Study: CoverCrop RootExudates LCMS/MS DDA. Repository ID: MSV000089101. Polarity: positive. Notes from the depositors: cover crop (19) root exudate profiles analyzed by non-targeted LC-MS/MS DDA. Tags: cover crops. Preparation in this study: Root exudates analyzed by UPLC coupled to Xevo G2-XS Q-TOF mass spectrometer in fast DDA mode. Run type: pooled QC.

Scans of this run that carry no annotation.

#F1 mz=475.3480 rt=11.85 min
101.0648[30] 145.0965[27] 152.0774[33] 161.1367[45] 163.1454[42] 203.0277[26]
387.2801[27] 404.3442[30] 418.3197[100] 419.2668[34]

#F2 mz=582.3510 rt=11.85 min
90.0724[57] 183.0640[43] 283.2610[100] 283.2732[73] 385.1980[66] 460.2201[73]
537.2659[37] 539.3248[38] 555.3636[41] 573.4365[34]

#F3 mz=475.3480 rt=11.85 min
119.0876[49] 155.1391[40] 178.0971[38] 207.1066[96] 289.2528[44] 375.3350[38]
404.3561[100] 412.3737[38] 435.1649[42] 457.3669[74]

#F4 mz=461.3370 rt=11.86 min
123.0508[82] 137.1284[77] 223.1882[82] 304.2720[59] 339.2018[84] 385.2582[100]
420.2027[66] 421.2033[68] 445.4165[75] 450.8927[77]

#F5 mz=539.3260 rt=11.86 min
89.0575[68] 175.1333[48] 177.1198[51] 177.1684[100] 181.1055[79] 238.1705[48]
247.2011[52] 299.2829[57] 306.6969[59] 405.1184[56]

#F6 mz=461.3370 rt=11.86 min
133.0923[100] 135.0353[44] 153.1740[54] 191.1096[43] 277.2175[37] 279.1697[69]
359.3264[39] 399.3797[48] 420.3206[36] 443.3448[39]

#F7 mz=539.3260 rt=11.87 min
138.0953[25] 138.1056[100] 177.1214[30] 307.1489[35] 330.0233[48] 341.1929[28]
369.3274[32] 399.2753[30] 479.3224[39] 521.3867[32]

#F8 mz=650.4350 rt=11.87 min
237.1528[12] 253.1589[11] 349.1751[11] 382.1859[11] 417.3821[7] 490.3902[9]
518.4113[7] 529.7332[10] 633.4410[9] 650.4370[100]

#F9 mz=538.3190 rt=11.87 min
224.0653[53] 295.1662[79] 300.0872[75] 309.2849[56] 328.8335[93] 336.7075[81]
355.0739[67] 357.0824[100] 488.8787[67] 498.3614[67]

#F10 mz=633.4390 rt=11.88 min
159.1440[55] 181.0297[48] 255.1227[47] 329.0340[52] 393.1506[47] 419.2621[58]
492.3838[47] 506.3437[45] 524.4632[50] 573.4466[100]

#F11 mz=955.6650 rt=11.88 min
282.1660[7] 283.2699[9] 495.9197[7] 503.2921[11] 541.9400[10] 600.5667[6]
781.5021[6] 793.5361[7] 808.1711[10] 955.6562[100]

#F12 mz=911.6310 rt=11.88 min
504.9005[2] 609.4210[1] 660.5322[2] 667.4683[3] 715.4369[1] 771.3855[3]
786.7201[1] 883.7702[2] 901.3299[2] 911.6324[100]

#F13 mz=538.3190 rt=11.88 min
148.0662[53] 210.1666[66] 281.0645[81] 282.0421[97] 282.3265[100] 295.1903[73]
367.1621[63] 397.7226[61] 497.2930[78] 521.3521[51]

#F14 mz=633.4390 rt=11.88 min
167.1266[100] 283.2653[94] 319.2254[66] 415.4453[57] 504.1710[86] 505.3899[52]
571.4747[61] 573.4531[99] 612.0314[60] 617.5590[54]

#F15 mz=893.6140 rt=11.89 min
210.1160[6] 263.2119[5] 323.2596[11] 416.3720[7] 466.1823[9] 504.3415[6]
533.3573[5] 539.8604[6] 685.4171[5] 893.6179[100]

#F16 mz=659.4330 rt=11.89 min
228.1628[51] 309.2735[18] 309.2857[34] 441.3280[17] 493.7225[16] 523.4434[28]
545.3960[33] 599.4927[20] 614.5726[15] 659.4362[100]

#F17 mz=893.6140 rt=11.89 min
249.1600[2] 399.7851[3] 649.4334[2] 654.3959[2] 681.3242[4] 699.4323[2]
723.0930[3] 803.0712[2] 857.5479[2] 893.6217[100]

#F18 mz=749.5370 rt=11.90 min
254.1500[100] 277.2170[67] 348.2987[74] 442.3717[95] 506.3566[71] 563.2966[62]
619.4612[60] 637.1785[93] 690.4617[52] 732.5945[57]

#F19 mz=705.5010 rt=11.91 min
95.0926[11] 264.1790[7] 519.3764[7] 563.4958[7] 564.5123[50] 565.5080[8]
605.4612[9] 645.5168[8] 666.3977[8] 705.5098[100]

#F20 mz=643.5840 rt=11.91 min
177.1114[39] 255.2309[34] 259.2589[29] 285.2683[42] 314.3044[26] 398.1635[31]
421.2257[31] 476.2157[100] 520.8380[29] 603.3613[53]

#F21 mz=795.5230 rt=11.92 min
121.0638[4] 136.0562[9] 246.0885[6] 279.1468[5] 337.2400[4] 339.1715[7]
369.2015[14] 607.8668[4] 767.4703[4] 795.5258[100]

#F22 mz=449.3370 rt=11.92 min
142.9379[6] 142.9434[15] 142.9507[6] 179.1496[5] 367.1894[100] 368.1927[18]
368.2139[5] 375.3215[7] 409.2183[7] 449.3388[17]

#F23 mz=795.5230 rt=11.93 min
347.1937[7] 567.2072[11] 584.4597[8] 596.4357[8] 665.6839[20] 728.4365[8]
744.0466[7] 767.6577[7] 781.1692[7] 795.5237[100]

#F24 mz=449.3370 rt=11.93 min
120.0811[4] 142.9330[9] 142.9441[16] 190.1779[4] 367.1908[100] 368.1937[31]
368.2111[10] 369.1942[6] 389.3341[4] 409.1938[6]

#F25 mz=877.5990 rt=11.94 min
334.8250[5] 443.3090[7] 533.4152[7] 551.3312[6] 582.6086[4] 667.3539[4]
769.8030[8] 785.6878[5] 834.4297[5] 877.5947[100]

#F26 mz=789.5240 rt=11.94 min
254.9950[70] 293.0655[78] 377.2904[98] 422.7280[76] 447.2053[74] 592.0402[83]
631.4610[72] 727.5518[67] 729.4081[70] 781.0596[100]

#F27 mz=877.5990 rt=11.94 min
321.1754[86] 371.8806[69] 476.1697[100] 535.4788[49] 568.6957[47] 605.4070[84]
746.6426[57] 772.3146[47] 832.3603[69] 860.5546[75]

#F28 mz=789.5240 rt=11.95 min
173.1604[44] 179.1092[39] 211.1447[43] 386.2488[28] 431.2380[29] 459.3375[100]
658.3958[34] 681.4863[27] 730.7134[29] 744.4886[34]

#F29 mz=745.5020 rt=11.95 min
134.0374[53] 343.2257[58] 347.1953[63] 348.9641[54] 389.1310[56] 415.8422[75]
419.3126[80] 504.3730[88] 533.3452[78] 632.7310[100]

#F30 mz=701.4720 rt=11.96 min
111.1181[37] 371.2333[41] 373.1594[32] 387.2242[36] 531.3746[42] 532.3558[54]
572.3604[100] 586.4170[40] 599.8895[42] 688.3099[37]

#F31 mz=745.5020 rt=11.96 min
283.2641[2] 350.1528[2] 401.1307[2] 547.3311[3] 589.4233[2] 604.5770[3]
686.4954[3] 695.7303[2] 736.8630[3] 745.5067[100]

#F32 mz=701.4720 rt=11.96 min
131.1094[61] 181.0692[72] 206.9616[49] 302.2836[100] 397.3360[49] 435.1036[53]
443.4415[70] 548.4130[56] 549.3302[65] 561.4397[56]

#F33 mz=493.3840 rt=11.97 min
89.0589[49] 133.0823[40] 183.1227[29] 333.2817[54] 367.1791[53] 367.1961[100]
406.3300[39] 419.3224[71] 435.3812[53] 493.3830[64]

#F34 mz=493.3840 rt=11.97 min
89.0595[64] 89.0645[28] 124.0935[21] 137.1100[25] 142.9409[29] 353.3107[23]
367.1862[100] 367.2011[56] 368.1890[44] 388.3057[23]

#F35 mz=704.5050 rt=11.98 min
135.1184[10] 207.1413[8] 439.8990[10] 528.0943[7] 563.5081[100] 564.4892[7]
564.5134[17] 574.4771[8] 686.3904[10] 687.4268[12]

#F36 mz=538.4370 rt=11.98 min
59.0612[54] 189.1758[49] 296.3425[100] 305.1637[56] 498.3022[75] 498.3587[43]
502.2192[52] 502.3401[44] 509.3201[43] 520.3654[46]

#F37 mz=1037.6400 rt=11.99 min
339.6832[47] 674.2007[49] 906.6166[63] 907.8521[36] 915.4323[36] 922.6606[54]
983.7163[39] 997.0425[51] 1017.9635[36] 1024.9409[100]

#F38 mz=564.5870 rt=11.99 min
197.1352[29] 199.1291[32] 267.2719[100] 309.2826[26] 335.0085[23] 377.3279[38]
440.7972[22] 441.8110[58] 448.2124[47] 505.4294[26]

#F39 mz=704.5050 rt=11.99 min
307.2733[17] 443.2855[7] 521.5039[10] 543.4576[8] 563.5030[100] 564.5074[29]
647.4161[10] 663.6097[8] 674.4427[8] 704.5057[28]

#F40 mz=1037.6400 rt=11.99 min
71.8859[3] 511.2333[3] 614.0589[2] 665.3181[2] 853.1658[6] 983.2269[2]
992.2881[4] 996.6270[2] 1017.0806[2] 1037.6312[100]

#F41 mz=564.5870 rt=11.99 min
185.1727[53] 267.2712[45] 276.1663[51] 408.3336[37] 432.9167[34] 441.7918[100]
441.8178[49] 442.7998[39] 448.3569[50] 483.2368[45]

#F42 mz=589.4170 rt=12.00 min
97.0440[44] 158.9706[100] 233.1945[72] 383.2064[41] 412.7538[69] 443.1483[40]
460.3534[47] 527.4548[64] 546.5055[36] 554.8781[47]

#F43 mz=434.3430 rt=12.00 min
109.1028[38] 139.1153[29] 195.1055[39] 250.0732[44] 344.2432[28] 367.1785[100]
367.1979[43] 375.3328[43] 376.3229[89] 376.3423[67]

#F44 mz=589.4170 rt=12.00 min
193.0976[81] 245.0767[87] 293.1722[66] 333.2732[59] 417.2991[61] 434.3699[67]
448.4343[61] 461.3673[100] 501.4108[72] 571.4410[67]

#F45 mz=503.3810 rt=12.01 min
121.1082[22] 125.0182[24] 195.9302[22] 211.0784[29] 279.2323[26] 367.1949[100]
419.3430[29] 431.3911[37] 443.3479[26] 485.4057[56]

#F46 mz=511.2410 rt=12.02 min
89.0652[34] 121.1099[23] 187.1278[51] 289.2099[55] 289.2242[58] 290.2229[36]
307.2236[100] 307.2389[99] 308.2380[47] 365.3427[35]

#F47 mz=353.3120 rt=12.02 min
95.0857[33] 107.0848[16] 109.1027[100] 121.0958[14] 121.1025[15] 123.1165[36]
137.1349[23] 149.1379[28] 151.1516[26] 165.1657[16]

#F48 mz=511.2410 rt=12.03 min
123.1171[17] 160.1234[20] 187.1248[13] 187.1364[15] 261.2294[9] 289.2198[29]
290.2263[9] 307.2277[100] 308.2443[18] 443.3432[16]

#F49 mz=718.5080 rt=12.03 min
531.3999[6] 567.0272[8] 577.5253[100] 578.5143[10] 578.5325[36] 603.0422[8]
631.5136[5] 659.5303[6] 690.4504[6] 709.5012[5]

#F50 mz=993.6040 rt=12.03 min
323.1791[20] 447.3300[9] 570.5214[4] 650.5200[5] 763.4983[6] 781.1584[5]
823.3954[7] 854.7012[13] 986.1149[7] 993.6110[100]

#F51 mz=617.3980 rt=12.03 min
117.0961[41] 173.0951[41] 297.2718[35] 346.0984[38] 386.2699[34] 443.2207[35]
557.4178[100] 573.4788[37] 583.8932[36] 588.6973[34]

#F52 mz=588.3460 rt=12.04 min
135.1176[43] 243.9422[53] 361.2810[42] 371.1396[46] 433.2652[46] 475.3545[51]
501.4281[61] 527.4595[75] 529.4156[97] 529.4345[100]

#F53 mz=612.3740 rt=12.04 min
80.0600[74] 89.0592[72] 257.2531[72] 259.1508[74] 311.1285[85] 365.1518[90]
381.2183[72] 485.3707[90] 571.3430[74] 576.4204[100]

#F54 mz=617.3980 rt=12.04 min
91.0553[59] 176.1597[82] 213.1572[55] 443.1313[57] 475.3855[63] 531.0922[57]
558.4335[92] 572.4366[100] 586.4182[91] 587.3521[59]

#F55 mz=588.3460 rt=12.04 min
382.3311[68] 389.3108[55] 417.3460[82] 471.3602[85] 501.4330[62] 521.2594[57]
529.4197[98] 548.4423[82] 559.3480[78] 571.4060[100]

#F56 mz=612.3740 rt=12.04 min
127.0783[63] 133.0881[57] 195.1088[61] 235.1422[76] 243.2433[84] 261.2614[84]
288.1606[100] 431.4084[70] 433.2373[56] 572.2963[89]

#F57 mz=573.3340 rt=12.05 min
117.0912[100] 144.0785[54] 254.9342[63] 283.8561[58] 291.2221[94] 409.3485[62]
443.3629[54] 484.3189[60] 501.3936[56] 563.5982[65]

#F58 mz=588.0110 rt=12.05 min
263.1935[50] 347.2950[100] 361.1246[62] 383.1618[73] 403.3149[62] 415.3001[54]
450.3723[48] 502.4453[77] 537.5889[65] 544.3375[58]

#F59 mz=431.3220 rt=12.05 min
107.0909[100] 125.0231[28] 135.1224[25] 181.1693[37] 290.2569[25] 343.1157[48]
391.2047[37] 391.2230[60] 391.2779[29] 404.3539[37]

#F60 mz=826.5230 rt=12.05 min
167.1081[1] 197.0843[1] 571.3273[1] 631.3820[1] 711.3976[2] 712.0098[1]
781.7340[1] 785.4570[1] 811.3177[1] 826.5295[100]

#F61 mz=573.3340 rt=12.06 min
95.0842[36] 123.0828[100] 171.1047[37] 177.1300[54] 365.0028[37] 473.4064[63]
486.4455[37] 513.3994[76] 555.4400[43] 570.3337[52]

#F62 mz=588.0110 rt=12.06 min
83.0891[100] 135.1275[57] 149.1164[65] 414.6961[69] 417.3424[54] 466.4518[43]
529.4514[60] 546.8871[45] 560.3665[58] 571.3843[74]

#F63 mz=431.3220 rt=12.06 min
147.1155[13] 250.1891[14] 266.1948[17] 375.3148[29] 375.3252[37] 389.2514[22]
390.3018[14] 391.0781[15] 391.2707[22] 431.3199[100]

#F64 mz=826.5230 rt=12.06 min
106.9678[1] 184.0711[1] 237.1489[1] 427.2484[1] 606.4891[1] 637.4722[1]
640.2534[1] 711.3798[2] 733.5767[1] 826.5269[100]

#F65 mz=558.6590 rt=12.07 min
109.1028[48] 340.1681[65] 357.2988[39] 421.3339[37] 439.7123[53] 460.2986[36]
499.4724[100] 515.3575[91] 523.4269[96] 541.4184[83]

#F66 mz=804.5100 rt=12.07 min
274.8432[1] 359.2684[1] 449.3340[1] 548.4058[1] 614.7549[1] 619.2811[2]
744.4076[1] 744.5187[1] 759.1619[1] 804.5125[100]

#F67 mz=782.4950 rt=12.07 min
184.0726[1] 267.1422[1] 466.2797[1] 537.6255[1] 602.4196[1] 605.4691[1]
612.9421[1] 677.8727[2] 719.5095[1] 782.4995[100]

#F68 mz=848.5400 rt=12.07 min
505.3800[2] 577.4144[2] 584.6743[3] 698.3235[2] 730.2532[2] 760.0784[3]
786.6186[2] 788.6055[2] 789.5547[3] 848.5447[100]

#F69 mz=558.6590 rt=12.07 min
149.1299[88] 183.9111[83] 185.1346[90] 221.2370[83] 235.1007[76] 390.3555[79]
471.3831[100] 480.7890[74] 497.4025[76] 535.3370[76]

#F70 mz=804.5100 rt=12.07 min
334.1876[1] 345.2411[1] 503.9354[1] 517.4548[1] 546.0690[1] 619.2571[1]
759.0110[1] 761.9897[1] 801.0439[1] 804.5123[100]

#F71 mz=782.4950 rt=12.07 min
211.1037[1] 223.1799[1] 233.0741[1] 267.1194[1] 656.1706[1] 693.0905[1]
745.9666[1] 782.4985[100]

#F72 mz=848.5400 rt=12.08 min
263.1674[5] 268.1695[3] 320.1039[8] 368.1908[4] 489.3675[3] 560.1761[3]
621.4260[3] 713.2750[3] 830.5323[3] 848.5432[100]

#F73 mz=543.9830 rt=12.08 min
177.1171[45] 226.9354[70] 255.0979[59] 445.3702[54] 446.1766[46] 461.3849[75]
483.4224[100] 485.3181[50] 516.2976[52] 526.3912[52]

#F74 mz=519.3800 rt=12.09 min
97.1049[47] 105.0765[52] 134.0949[49] 177.1141[88] 185.1740[49] 235.2457[47]
362.1852[51] 382.3079[48] 420.3515[100] 502.3515[56]

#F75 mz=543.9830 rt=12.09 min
155.1079[47] 175.0734[47] 189.0540[100] 226.1625[47] 235.1386[81] 390.9649[77]
435.2352[61] 456.4090[50] 463.1951[69] 503.3194[63]

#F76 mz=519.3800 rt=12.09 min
59.0524[51] 147.1246[34] 149.0965[32] 303.2235[36] 349.2715[32] 362.1962[51]
367.2112[39] 403.3337[36] 501.4352[100] 502.4201[47]

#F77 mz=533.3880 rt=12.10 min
231.2112[8] 276.2780[8] 361.2195[10] 367.1895[9] 445.3834[10] 453.3214[8]
514.6606[15] 514.6943[11] 515.2667[13] 533.3914[100]

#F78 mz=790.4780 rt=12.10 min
117.0951[3] 525.1979[4] 589.4959[4] 637.0601[5] 724.4348[3] 743.2267[4]
747.9777[5] 760.4908[8] 761.4892[5] 790.4853[100]

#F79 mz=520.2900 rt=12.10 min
135.1200[49] 179.1051[36] 197.1232[63] 301.1490[44] 301.2037[37] 321.1208[40]
429.2823[50] 461.3581[52] 499.7354[39] 516.2823[100]

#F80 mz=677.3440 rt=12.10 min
153.0513[53] 230.2119[75] 245.0816[47] 273.1135[100] 332.3132[49] 419.2924[47]
419.3527[47] 431.1949[47] 444.4281[53] 547.4343[58]

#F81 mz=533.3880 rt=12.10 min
144.0749[30] 361.3151[37] 419.3422[79] 433.3564[31] 434.3697[31] 469.3887[31]
471.4129[35] 511.2222[34] 516.4020[40] 533.3939[100]

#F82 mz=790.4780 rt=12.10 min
257.0974[3] 409.2453[3] 451.2426[3] 572.5994[3] 722.4243[3] 755.5369[3]
761.5000[4] 772.5221[3] 781.5372[5] 790.4816[100]

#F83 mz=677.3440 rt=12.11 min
147.1158[3] 179.0901[3] 333.2705[3] 417.3560[15] 448.3820[4] 475.2913[6]
557.4042[4] 561.3159[4] 575.4959[4] 677.3515[100]

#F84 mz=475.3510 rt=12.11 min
123.1183[26] 142.9374[19] 177.1739[16] 245.2873[22] 263.1777[15] 314.3600[15]
416.3307[17] 417.2562[57] 457.3718[100] 458.3796[25]

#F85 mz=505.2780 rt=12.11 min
123.1202[30] 177.1709[48] 184.0459[29] 407.3332[37] 417.3335[39] 432.3697[44]
445.3667[100] 447.3456[45] 447.3759[29] 505.2846[30]

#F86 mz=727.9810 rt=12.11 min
273.1100[19] 291.1656[13] 521.4024[14] 559.3596[17] 560.2766[12] 682.4827[39]
694.4487[100] 694.9328[12] 694.9556[49] 695.4362[26]

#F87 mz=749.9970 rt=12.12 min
281.2547[23] 379.2262[16] 382.1667[27] 591.4335[23] 618.4222[16] 691.4880[22]
708.9423[16] 716.4542[100] 716.4805[40] 716.9629[83]

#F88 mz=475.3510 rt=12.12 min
161.0578[68] 205.1544[54] 313.1614[51] 376.1893[66] 387.3574[74] 387.3701[100]
394.4417[89] 415.1749[52] 435.2883[70] 457.3570[73]

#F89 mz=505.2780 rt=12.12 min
107.0961[67] 186.0861[43] 333.2782[100] 343.2101[49] 345.3199[45] 389.3155[68]
424.2785[50] 432.3877[42] 446.3537[58] 464.3304[44]

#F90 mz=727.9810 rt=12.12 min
173.1068[12] 368.1985[11] 465.3625[15] 684.4769[13] 694.4151[22] 694.4427[65]
694.9376[39] 694.9600[100] 695.4582[15] 710.9201[14]

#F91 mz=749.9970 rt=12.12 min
285.2511[12] 336.2317[7] 395.2844[8] 433.3438[8] 461.2961[9] 704.3525[7]
716.4630[100] 716.9682[83] 717.4568[15] 726.4628[10]

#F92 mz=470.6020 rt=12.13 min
203.1865[52] 222.1954[61] 233.1483[48] 235.1713[64] 260.1371[50] 267.0100[59]
338.2345[55] 429.2589[100] 429.8211[57] 454.4384[50]

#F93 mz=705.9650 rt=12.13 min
177.1160[36] 210.1123[25] 437.2424[33] 521.3683[28] 564.5189[34] 565.5121[35]
672.4269[92] 672.4565[62] 672.9315[100] 673.4593[53]

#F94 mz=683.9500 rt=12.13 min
177.1108[33] 188.1016[25] 420.2056[41] 538.3360[26] 585.4648[27] 611.2265[28]
650.4077[50] 650.9150[44] 650.9385[100] 651.4125[31]

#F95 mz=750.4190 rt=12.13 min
217.0456[12] 395.9818[22] 431.3314[13] 523.4657[10] 716.4572[30] 716.4748[35]
716.9400[22] 716.9634[100] 717.4667[37] 721.4813[13]

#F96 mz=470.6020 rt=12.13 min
105.0333[29] 133.0861[46] 133.1095[46] 165.1757[49] 227.0818[53] 315.1701[60]
397.2358[34] 429.3259[38] 431.3373[100] 442.3264[35]

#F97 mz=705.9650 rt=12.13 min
133.0869[10] 244.1806[12] 300.7415[13] 473.3257[8] 537.1907[13] 563.4975[11]
564.5080[8] 565.5203[23] 672.4386[100] 672.9323[53]

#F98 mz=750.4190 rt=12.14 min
115.0818[10] 140.0726[9] 290.0762[13] 324.2564[14] 695.4575[19] 716.4527[100]
716.4741[74] 716.9562[57] 717.4539[25] 717.9708[9]

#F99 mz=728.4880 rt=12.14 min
345.1160[7] 524.6329[7] 527.2451[7] 643.2897[8] 680.4183[11] 694.4514[100]
694.9549[56] 695.4763[21] 695.9722[15] 728.4814[7]

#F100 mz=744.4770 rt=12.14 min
259.0934[38] 489.1927[42] 589.4282[49] 603.5443[39] 627.3549[49] 628.9078[38]
672.9380[47] 716.4412[52] 716.4581[100] 716.9675[60]
